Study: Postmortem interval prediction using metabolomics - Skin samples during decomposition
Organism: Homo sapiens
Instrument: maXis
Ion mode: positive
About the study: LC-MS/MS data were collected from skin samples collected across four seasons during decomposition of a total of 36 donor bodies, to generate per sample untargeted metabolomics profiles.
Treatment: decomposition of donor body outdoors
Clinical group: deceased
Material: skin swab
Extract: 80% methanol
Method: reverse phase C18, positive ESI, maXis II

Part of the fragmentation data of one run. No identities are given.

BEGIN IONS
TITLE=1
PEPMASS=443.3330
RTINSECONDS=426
125.1016 17
132.1047 17
133.0750 15
149.0587 16
175.1255 19
179.0668 37
183.1071 19
225.0609 15
225.0847 23
233.0767 100
235.1056 17
243.0833 30
249.1600 19
281.1381 36
287.0772 18
299.1345 14
314.2487 16
315.0621 25
316.2249 16
355.2102 50
389.3143 16
407.3227 15
409.3372 20
423.3528 17
427.3611 16
441.2773 25
441.3271 35
441.3771 19
END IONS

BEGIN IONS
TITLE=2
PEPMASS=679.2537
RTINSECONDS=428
157.1271 2
325.1998 2
337.1018 50
338.1056 12
339.1096 3
353.2557 3
365.0486 5
365.1341 100
366.0539 2
366.1383 25
367.1422 4
369.2872 2
677.2233 2
677.4778 16
END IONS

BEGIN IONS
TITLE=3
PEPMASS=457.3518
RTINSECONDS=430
97.0761 4
123.0767 3
137.1034 3
158.0205 3
187.1446 3
194.2099 3
195.1083 3
207.0993 3
210.1374 3
245.1635 4
245.2214 9
253.1944 3
269.1475 3
273.1728 4
291.2031 3
313.2145 3
325.2893 9
327.1382 8
391.3545 3
413.3209 3
421.3338 5
437.3512 3
439.3001 4
439.3414 6
441.3509 3
442.3506 3
455.3495 7
457.3454 100
END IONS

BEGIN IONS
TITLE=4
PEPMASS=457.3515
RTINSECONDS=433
121.1013 3
159.0980 3
160.1252 3
167.0748 3
177.1308 3
197.0072 11
199.1725 3
203.1091 4
209.1390 3
211.1640 3
215.0079 5
219.1750 3
243.1862 3
245.1512 6
271.0708 8
272.0879 4
327.1523 9
327.2224 3
328.1503 8
377.3064 4
421.3406 4
422.3464 4
439.3312 8
439.3778 4
440.3399 4
455.3302 5
455.3631 3
457.3482 100
END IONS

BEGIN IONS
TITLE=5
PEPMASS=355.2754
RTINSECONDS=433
91.0350 7
97.0340 6
113.0820 6
147.1062 5
167.1422 5
181.1658 5
185.1197 6
235.1466 6
241.1990 5
253.1737 7
255.2136 4
265.2203 4
295.2793 5
299.1912 6
331.2982 12
332.2996 8
335.3006 3
335.8150 2
336.2460 7
339.2412 4
349.3177 4
351.2481 7
353.1996 3
353.2488 15
353.2669 18
355.2805 100
END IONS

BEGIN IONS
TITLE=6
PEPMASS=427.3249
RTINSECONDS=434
97.1025 61
111.1158 98
163.0698 69
165.0679 62
202.1106 50
203.1787 50
217.0753 51
217.1988 50
231.1645 59
243.0967 50
255.1610 75
256.2203 51
280.1903 51
283.2817 47
285.1887 46
293.2372 47
295.2339 47
300.2539 60
338.2931 48
339.2502 51
381.2954 100
383.2587 59
383.3269 53
389.3058 55
409.3683 51
411.3676 53
425.2470 99
425.3357 87
END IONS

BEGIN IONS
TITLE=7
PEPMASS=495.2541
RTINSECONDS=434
101.0142 6
101.0399 5
101.0633 9
117.0901 13
187.0872 6
199.0958 7
214.1164 6
235.1492 5
243.1487 6
259.0849 7
280.2511 5
283.1502 7
283.1890 6
327.0573 7
336.2953 6
363.2670 5
367.1473 6
397.2833 6
428.3941 5
439.1855 16
440.2082 7
475.3500 6
476.3600 6
479.3722 6
492.2387 5
493.2465 8
493.3238 58
495.2525 100
END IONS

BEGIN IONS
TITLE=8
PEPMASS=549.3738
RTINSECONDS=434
81.0612 4
91.0524 5
95.0919 4
151.1481 4
181.0723 3
181.1585 4
200.0945 5
209.1223 5
229.1774 3
233.0719 11
239.1241 3
239.1989 5
249.1065 3
250.1575 3
275.1500 3
279.1613 4
337.0358 4
337.1084 82
337.2245 3
338.1100 16
407.2990 4
408.3075 3
546.3778 9
546.4010 9
547.1879 3
547.3290 14
547.3720 11
549.3789 100
END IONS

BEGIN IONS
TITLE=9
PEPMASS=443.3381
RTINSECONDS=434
110.1007 11
159.1158 7
179.0541 7
186.1461 7
209.1924 7
233.0474 10
233.0803 26
236.1347 7
237.1152 10
237.1771 9
241.1554 9
259.0247 12
269.1858 7
283.3157 7
292.2567 7
295.0988 11
299.2723 8
316.1147 8
333.1238 9
353.2872 7
357.2153 8
359.3325 8
365.2990 8
409.3514 7
423.3059 9
424.3376 12
441.3190 15
443.3341 100
END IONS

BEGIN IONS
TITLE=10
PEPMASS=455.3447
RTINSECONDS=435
123.0363 4
135.1108 4
151.0056 6
159.1140 8
163.1514 6
167.0257 4
187.1469 6
189.1120 4
199.0716 4
239.1716 4
239.2405 4
319.2294 4
327.1404 8
336.2867 4
395.3336 8
413.3694 4
419.3283 4
419.3527 6
420.3568 7
421.3260 6
421.3382 5
437.3262 8
437.3589 6
439.3469 14
441.2874 4
452.8325 4
453.3125 5
455.3474 100
END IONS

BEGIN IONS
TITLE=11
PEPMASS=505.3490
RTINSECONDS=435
101.0637 8
101.0992 4
128.1468 4
141.0058 5
159.0434 4
161.1324 4
183.0645 4
183.1142 5
183.1336 5
223.0184 4
233.0845 5
261.1134 6
267.1425 4
276.1793 5
283.2382 5
285.2311 5
297.2595 5
300.0818 4
309.1147 5
311.1337 5
335.1912 4
343.2138 4
345.1677 4
363.1800 3
456.3200 3
502.3560 5
503.3155 13
505.3496 100
END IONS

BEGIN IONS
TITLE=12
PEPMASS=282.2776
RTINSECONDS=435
79.0447 11
83.0869 16
97.0641 12
100.0748 12
109.1044 22
111.1150 24
125.1225 11
127.1086 19
129.0776 14
149.1327 14
159.0705 16
163.1018 11
167.1366 17
171.1290 11
173.1367 14
185.1556 23
195.2155 14
205.2023 10
213.1903 16
217.1470 10
221.2158 17
226.1843 10
245.2234 21
247.2366 31
263.2251 9
265.2103 11
265.2494 35
282.2751 100
END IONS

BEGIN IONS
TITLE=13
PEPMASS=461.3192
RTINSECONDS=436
95.0912 5
107.0501 5
111.0397 4
127.0902 4
133.1043 6
140.0668 5
199.1474 4
235.0739 4
252.1992 4
255.1800 4
271.0470 4
289.2548 5
314.2496 4
327.2463 6
409.3565 4
415.3518 4
422.3435 8
423.3511 4
425.3422 4
440.3735 7
441.3411 4
442.2847 4
443.3102 4
445.3416 6
458.3322 5
459.3041 6
459.3658 6
461.3237 100
END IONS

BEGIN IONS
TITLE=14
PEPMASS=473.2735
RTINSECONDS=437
113.0211 36
162.1332 16
166.9961 15
169.0909 21
185.0089 22
191.1737 26
194.9870 16
202.9960 18
203.0158 17
221.1503 26
231.0123 48
232.0098 16
233.0772 19
259.0804 25
261.1063 38
281.2401 14
287.0710 82
305.0803 16
315.1322 42
343.1351 59
361.1542 15
371.2040 68
372.2180 15
411.3303 22
417.2270 16
471.3099 84
471.3415 100
473.2756 30
END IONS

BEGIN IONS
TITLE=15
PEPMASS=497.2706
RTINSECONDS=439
89.0551 3
93.0395 3
99.1166 3
123.1168 5
177.1111 3
190.9917 2
239.2271 3
261.1125 14
281.1601 3
285.2613 3
295.1223 3
365.1987 7
385.0654 3
385.1408 3
393.1856 4
439.1971 2
441.1109 2
441.2017 10
442.1774 4
442.2154 3
479.3010 3
479.3934 14
480.3869 6
494.3456 3
495.1559 5
495.2584 37
495.3712 6
497.2718 100
END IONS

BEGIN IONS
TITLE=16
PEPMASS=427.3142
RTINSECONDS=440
82.0512 8
139.1550 8
151.1530 10
174.1417 8
175.1376 12
180.9798 8
193.1547 8
194.1075 8
194.1354 9
195.0795 10
205.1875 10
225.0701 12
233.2274 8
235.2392 10
237.1410 10
239.1658 8
271.2398 8
281.1411 11
283.1825 8
285.1864 8
301.1888 9
381.3126 13
382.3282 15
391.3463 9
409.2843 12
409.3501 12
425.3341 18
427.3117 100
END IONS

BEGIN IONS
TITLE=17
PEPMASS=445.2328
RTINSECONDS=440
121.1087 5
123.1189 7
159.0144 5
169.0950 5
173.0711 5
174.1236 7
179.0597 5
181.1029 6
234.0837 8
259.0307 6
267.1190 5
285.1838 7
287.0952 4
295.2269 5
315.0931 10
315.2421 4
382.3676 5
389.1746 14
411.3225 7
411.3465 5
425.3205 10
427.3161 10
427.3633 15
428.3218 11
431.2868 5
443.2625 8
443.3325 76
445.2282 100
END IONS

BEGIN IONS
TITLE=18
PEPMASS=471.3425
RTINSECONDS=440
93.0711 25
97.0697 16
123.0841 17
137.1234 21
139.0018 19
183.1069 19
184.1260 17
189.1055 27
213.0010 48
233.0579 27
241.0689 37
259.0880 42
261.1071 81
269.0688 21
269.1075 17
277.1763 16
294.2946 16
295.2223 17
343.1329 17
371.1840 16
399.2022 22
400.2045 23
439.3508 17
453.3276 60
454.3320 28
455.3157 19
469.2410 38
469.3255 100
END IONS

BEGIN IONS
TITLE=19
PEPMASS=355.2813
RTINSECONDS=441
95.0884 8
97.1039 7
147.0754 9
163.1193 7
165.0913 7
165.1247 6
192.1823 8
210.0341 12
211.1535 9
222.0614 5
225.0756 8
253.0764 6
254.1443 8
255.2182 6
261.2063 6
263.2343 7
276.2667 8
279.2014 5
331.3015 18
332.2998 6
335.3000 14
337.2574 14
349.3110 9
353.1007 6
353.2018 11
353.2665 9
353.3081 7
355.2788 100
END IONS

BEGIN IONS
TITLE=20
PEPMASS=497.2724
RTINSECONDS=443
159.1109 2
163.1466 2
173.1013 2
186.1464 3
195.1503 2
209.1170 2
247.1656 4
261.1168 4
277.2081 6
278.2172 2
295.2218 3
297.2403 3
311.2623 3
329.0843 2
337.0904 3
385.0867 3
385.1442 6
437.3192 3
441.1197 2
441.2049 13
442.1991 4
443.2110 3
476.3361 2
479.4181 2
495.2385 5
495.2675 7
495.3474 3
497.2704 100
END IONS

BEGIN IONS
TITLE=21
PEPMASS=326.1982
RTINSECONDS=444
81.0775 6
109.1034 7
123.1189 4
141.0181 6
149.1375 9
168.7984 6
169.1301 3
179.1793 7
203.1807 4
209.1853 6
227.0788 5
269.1253 8
269.1488 6
291.2797 3
326.1980 100
END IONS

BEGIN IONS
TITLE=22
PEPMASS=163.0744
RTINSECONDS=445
105.0355 59
163.0749 100
END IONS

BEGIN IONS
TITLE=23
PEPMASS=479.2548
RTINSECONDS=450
81.0335 4
115.0776 4
119.0827 5
127.0273 5
151.0769 5
163.1119 4
181.0457 3
203.1421 3
240.1743 3
283.1682 3
305.1374 4
311.2699 5
338.1791 4
351.1964 4
365.1411 4
367.1501 5
367.3434 3
407.2149 5
423.1964 26
424.1956 6
425.1958 4
443.3244 5
459.3269 4
459.3576 5
461.3502 3
476.2087 4
477.3475 6
479.2597 100
END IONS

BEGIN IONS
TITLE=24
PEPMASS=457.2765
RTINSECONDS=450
150.9733 27
169.0100 42
179.0035 26
187.0991 23
189.1672 40
190.1177 26
197.0063 52
199.0082 28
199.0275 23
215.0179 32
216.0087 23
217.0319 44
253.0676 31
273.1013 33
297.2567 23
310.1396 29
327.1394 100
328.1517 34
329.1514 55
368.2720 31
383.1641 27
392.3742 23
401.1108 33
419.3506 37
420.3448 33
439.3571 33
445.2420 24
455.3409 61
END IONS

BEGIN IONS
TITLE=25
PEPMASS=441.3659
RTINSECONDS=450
109.1046 100
112.0748 40
123.1112 72
141.1243 40
149.1323 62
175.1515 50
177.1648 41
191.1770 57
201.1689 40
203.1598 87
205.1420 57
205.1871 74
217.1961 91
219.1774 71
233.0239 40
233.0883 48
233.1939 48
267.1495 48
271.2018 43
279.2081 50
305.2024 40
328.2570 51
342.6961 47
345.2911 59
397.3451 43
423.3478 88
424.3694 77
439.2166 50
END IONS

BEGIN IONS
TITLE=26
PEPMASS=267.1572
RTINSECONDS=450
93.0591 80
101.0617 83
129.1223 100
171.1288 21
171.1563 32
172.1224 76
242.2542 85
249.1609 62
251.2183 39
265.0760 65
265.1313 70
END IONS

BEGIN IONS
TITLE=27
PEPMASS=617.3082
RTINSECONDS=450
183.1935 4
193.1938 4
207.0992 3
245.1457 4
258.9984 4
260.9471 5
269.0952 4
269.1316 5
275.0213 5
283.2410 3
315.0787 4
323.1456 5
331.0649 3
335.2278 4
344.1771 3
351.1205 7
365.1080 5
372.1812 3
389.1648 6
431.1060 8
487.1695 4
488.1794 4
561.2218 7
613.9258 5
614.4186 7
615.3118 4
615.4308 6
617.3088 100
END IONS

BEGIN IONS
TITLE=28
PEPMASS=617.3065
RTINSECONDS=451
96.0487 5
213.1060 4
245.1145 4
251.1337 4
259.0255 10
260.0381 6
269.1319 20
270.1334 6
275.0357 6
315.0953 13
317.1709 5
331.0328 5
331.0999 6
338.1126 5
389.1353 6
389.1689 5
390.1748 4
431.0910 8
431.1190 8
446.2919 4
446.3200 6
487.1684 5
515.2140 5
561.2002 6
561.2394 10
562.2274 5
615.4322 13
617.3040 100
END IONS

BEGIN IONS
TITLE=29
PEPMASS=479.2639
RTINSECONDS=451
123.1240 8
135.0789 11
169.0999 10
203.1019 16
211.0945 9
221.0370 11
233.0831 14
270.2301 8
273.1503 8
300.2367 12
307.1783 11
337.3029 10
367.1337 11
399.3047 9
400.2543 10
401.3398 10
406.2053 9
423.1973 38
443.3427 18
459.2763 12
459.3479 10
463.1368 8
463.4132 8
465.3639 10
476.3515 9
477.3245 23
477.3545 17
479.2577 100
END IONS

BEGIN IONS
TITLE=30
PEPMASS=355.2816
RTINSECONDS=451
99.0755 7
143.0762 5
177.1650 10
185.0895 12
233.0775 7
299.2395 6
314.3070 6
321.3053 8
331.3041 10
332.3026 8
334.2960 8
335.2552 3
335.2892 6
336.2424 8
338.2825 9
353.3043 6
355.2798 100
END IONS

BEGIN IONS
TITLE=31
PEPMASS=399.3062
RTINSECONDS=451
97.0656 14
115.0728 10
177.0191 14
177.0625 14
189.1511 9
195.1022 12
205.1171 8
223.0807 9
240.2333 5
247.2440 4
265.1835 8
269.1196 6
279.1632 2
309.2888 9
321.2624 8
321.3067 5
321.3188 9
327.2177 6
371.3347 11
381.2505 8
381.2905 8
382.2975 12
397.2890 23
397.3336 19
399.3100 100
END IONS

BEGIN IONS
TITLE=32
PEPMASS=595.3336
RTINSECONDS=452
99.0055 35
162.9764 20
173.0827 10
180.9887 100
181.9886 10
198.9979 9
237.0525 21
249.1106 12
250.2139 9
255.0763 12
278.9872 9
286.1274 10
293.1156 35
294.1199 11
309.1127 13
349.1832 16
407.3137 10
409.1107 21
415.2507 10
423.2648 17
465.1995 27
521.2381 30
523.2624 20
539.2455 35
575.4324 9
592.3156 11
593.3870 13
593.4339 12
END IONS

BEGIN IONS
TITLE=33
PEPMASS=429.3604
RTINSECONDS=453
95.0921 20
105.0363 21
111.1121 29
123.1142 20
146.1182 19
157.1000 19
162.0935 15
163.0631 23
174.1029 16
183.1141 26
209.0737 15
217.1609 17
223.1355 15
229.1148 17
233.2299 31
252.1758 16
301.2568 17
303.2430 22
309.2559 17
313.2563 20
393.3503 53
394.2548 22
409.3596 19
411.3650 72
412.3119 15
412.3457 34
427.3162 37
429.3615 100
END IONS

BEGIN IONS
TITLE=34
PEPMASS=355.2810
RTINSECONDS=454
93.0725 52
111.1065 52
132.0920 84
179.1470 63
189.1281 78
191.1807 52
217.1221 64
219.2179 54
235.2087 54
237.2150 49
239.2052 53
240.0228 62
245.0899 55
252.1711 60
253.1427 47
277.1794 48
278.2988 60
303.1735 56
315.2924 38
319.2973 47
326.2511 41
331.2815 74
333.3103 53
353.1197 39
353.2554 100
END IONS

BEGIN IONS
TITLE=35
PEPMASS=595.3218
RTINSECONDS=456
141.1284 13
155.0698 37
175.0784 22
180.9910 75
196.0380 14
224.2174 14
247.1853 17
263.0014 15
279.1128 13
291.2216 18
293.1153 37
294.0592 20
296.0974 15
349.1890 14
409.1229 28
465.1776 29
465.1964 32
466.1966 17
521.2501 61
522.2449 23
533.2985 13
539.1298 14
539.2481 29
540.2574 16
553.3615 17
577.4373 19
593.4838 16
595.3218 100
END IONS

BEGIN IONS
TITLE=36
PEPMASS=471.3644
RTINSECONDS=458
95.0856 3
111.1164 2
117.0904 2
123.1203 4
141.9797 2
157.1019 3
191.0910 4
205.1791 3
217.1724 2
247.1751 3
261.1090 7
261.1799 3
283.3197 3
293.2006 4
299.2837 2
303.1910 2
349.2221 2
369.2690 2
410.3523 2
425.3377 3
429.3825 2
453.3047 6
453.3369 7
454.3154 3
469.1828 3
469.2843 3
469.3620 12
471.3606 100
END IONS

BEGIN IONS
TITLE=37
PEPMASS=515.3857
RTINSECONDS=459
119.0838 4
133.0844 3
167.0706 3
179.1042 3
183.1196 3
189.1026 4
192.1763 8
203.1408 6
204.0575 3
218.2085 4
239.1750 3
243.1365 3
255.0617 5
259.1031 3
263.1604 4
313.2860 4
339.2621 4
372.2552 4
375.3075 3
453.3282 11
454.3219 6
455.3329 6
475.2149 4
476.2824 3
513.3243 5
513.3572 9
513.4033 4
515.3923 100
END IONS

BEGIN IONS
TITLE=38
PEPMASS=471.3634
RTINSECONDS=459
95.0658 2
124.1174 2
137.1304 1
149.0224 2
149.0584 1
149.1249 1
169.0891 1
173.0795 1
177.1684 1
183.1165 2
217.1884 2
233.0817 3
261.1125 11
262.1165 1
293.2032 2
347.2608 1
407.3230 1
411.3315 1
423.2973 1
425.3403 1
453.2402 2
453.2971 3
453.3409 10
454.3439 2
455.3555 1
456.3615 1
469.3408 6
471.3614 100
END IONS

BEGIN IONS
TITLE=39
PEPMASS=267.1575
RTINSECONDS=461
111.1126 61
124.1118 49
155.0336 89
190.1351 80
233.2082 49
249.1047 52
249.1582 60
265.1316 100
265.2282 75
265.2551 45
END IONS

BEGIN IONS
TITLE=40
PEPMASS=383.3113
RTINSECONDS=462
155.1106 5
161.1115 4
163.1484 6
167.0968 2
176.9850 4
180.1327 3
193.1650 4
207.1414 5
235.1358 5
253.1998 2
266.2593 4
289.2072 3
327.0760 4
338.3104 4
341.1818 4
342.1732 3
345.3057 5
359.1856 4
364.2723 5
365.3544 2
366.3629 5
367.3023 4
368.3466 2
381.1482 3
381.2490 6
381.3104 6
381.3535 4
383.3141 100
END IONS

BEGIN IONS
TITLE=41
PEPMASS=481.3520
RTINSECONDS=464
102.0566 2
122.0996 2
123.0656 2
123.1240 2
125.0956 2
140.0605 2
165.0849 2
180.9618 2
183.0836 2
189.1024 2
202.0020 2
228.1317 2
273.1767 2
295.2366 3
311.1155 2
316.3013 2
335.2455 2
374.3350 2
421.3208 2
439.3231 2
447.3221 2
463.3874 2
464.3680 2
465.3539 2
465.3758 3
466.3827 2
479.3476 6
481.3494 100
END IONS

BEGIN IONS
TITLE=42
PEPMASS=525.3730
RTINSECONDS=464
143.0793 2
143.1062 2
151.0709 2
153.1692 2
167.1051 3
195.0432 2
221.1495 3
225.1555 2
231.1261 2
233.0851 2
241.1324 2
243.1211 2
251.0469 2
285.0675 2
313.1305 2
333.1734 2
333.2046 2
353.2039 3
361.2485 2
367.1915 2
378.2188 2
381.1660 2
467.3560 2
509.3752 2
522.3197 2
523.3085 5
523.3519 13
525.3751 100
END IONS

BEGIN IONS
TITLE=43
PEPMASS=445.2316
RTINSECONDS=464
95.0891 5
96.0933 6
171.1148 6
179.0642 9
189.0919 6
203.1667 6
233.0689 6
250.2608 5
256.2149 6
259.9936 7
260.0349 6
271.1489 8
299.2445 6
315.0957 13
333.1019 6
371.0681 7
389.1485 19
389.1828 10
405.2502 8
409.3074 5
425.3345 12
427.2478 5
427.3416 30
428.3702 13
429.3551 8
430.3163 6
443.3372 79
445.2364 100
END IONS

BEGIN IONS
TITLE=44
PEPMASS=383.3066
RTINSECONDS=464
141.0959 13
179.0697 14
215.1467 12
225.1232 10
243.0805 9
256.0768 7
303.3117 7
321.2855 11
367.3070 9
380.9560 7
381.0757 6
381.1406 6
381.2429 16
381.3371 9
383.3091 100
END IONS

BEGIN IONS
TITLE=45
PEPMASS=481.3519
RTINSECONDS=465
91.0513 4
97.0639 4
109.0922 2
125.1011 3
135.0689 2
157.0827 3
161.0993 2
191.1932 4
197.1279 2
218.9879 3
225.1503 3
269.1349 3
271.2111 3
295.2311 3
299.2486 2
321.1518 2
333.1930 2
335.1818 3
372.1855 2
443.3585 2
444.3709 2
461.3347 2
463.3506 2
464.7140 3
466.3479 3
479.2741 3
479.3256 4
481.3470 100
END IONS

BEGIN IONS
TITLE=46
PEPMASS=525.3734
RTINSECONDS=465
109.1046 4
139.0735 4
175.1616 4
201.1665 5
203.1369 5
204.1451 4
207.1049 5
234.1332 4
241.0807 5
251.0610 5
257.2462 4
263.0523 4
288.2122 4
289.2039 4
323.2070 4
325.1256 4
327.3064 4
334.2374 4
351.1705 5
353.2758 4
387.2759 4
417.2500 5
510.4083 3
522.2594 4
522.3545 5
523.3002 12
523.3546 39
525.3741 100
END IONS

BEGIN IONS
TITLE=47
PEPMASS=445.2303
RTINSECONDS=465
108.0594 13
109.1026 17
151.1429 20
161.0800 12
169.0831 13
171.1177 14
174.1175 13
179.0659 15
193.1987 20
234.1509 14
249.1727 18
253.1688 17
269.1760 13
272.1810 12
283.1742 16
287.0634 17
320.2337 15
343.1801 12
344.1742 12
389.1753 17
409.3355 13
427.3526 26
428.3677 14
442.3134 20
443.2161 12
443.3143 57
443.3807 34
445.2356 100
END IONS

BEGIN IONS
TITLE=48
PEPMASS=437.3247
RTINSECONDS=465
95.0862 8
111.1171 5
142.1666 5
151.1443 5
159.1138 6
164.1470 4
165.1231 4
215.1776 9
233.2289 5
235.0497 6
239.1457 4
243.1584 4
257.1955 6
264.2447 6
269.1866 9
271.2151 6
279.2452 7
311.2824 5
312.2846 11
313.2538 5
324.2785 10
372.3268 5
399.2724 5
417.3101 4
418.3765 6
435.2559 8
435.2787 8
437.3220 100
END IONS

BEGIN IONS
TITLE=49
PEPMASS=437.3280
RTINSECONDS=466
109.1017 7
133.0862 6
161.1096 6
163.0803 9
173.1331 8
175.0627 7
187.8566 6
189.1363 8
191.1502 6
238.1606 6
239.0705 6
243.1578 6
245.2269 6
273.2588 6
282.2928 6
283.1706 7
283.2184 6
309.2487 6
311.2717 17
324.2835 16
325.2840 6
327.1093 6
399.3169 9
417.3427 6
419.3483 7
435.2699 15
435.3463 6
437.3224 100
END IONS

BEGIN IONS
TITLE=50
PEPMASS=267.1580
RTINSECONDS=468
95.0608 56
180.1080 59
248.2464 67
249.1151 100
249.1522 46
265.2563 60
END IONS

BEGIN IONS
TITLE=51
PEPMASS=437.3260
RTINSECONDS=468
135.1136 39
165.0870 30
173.1314 40
177.0857 43
181.1190 43
187.1113 38
189.1542 37
191.1553 45
205.1861 52
215.1333 34
227.1628 52
233.1602 53
242.1929 63
243.2197 41
276.2796 38
301.2224 40
311.2595 100
312.2491 48
315.2148 42
327.2384 33
341.2513 30
399.3648 41
418.3379 33
419.3529 35
421.2761 37
421.3277 45
435.2572 63
435.3234 45
END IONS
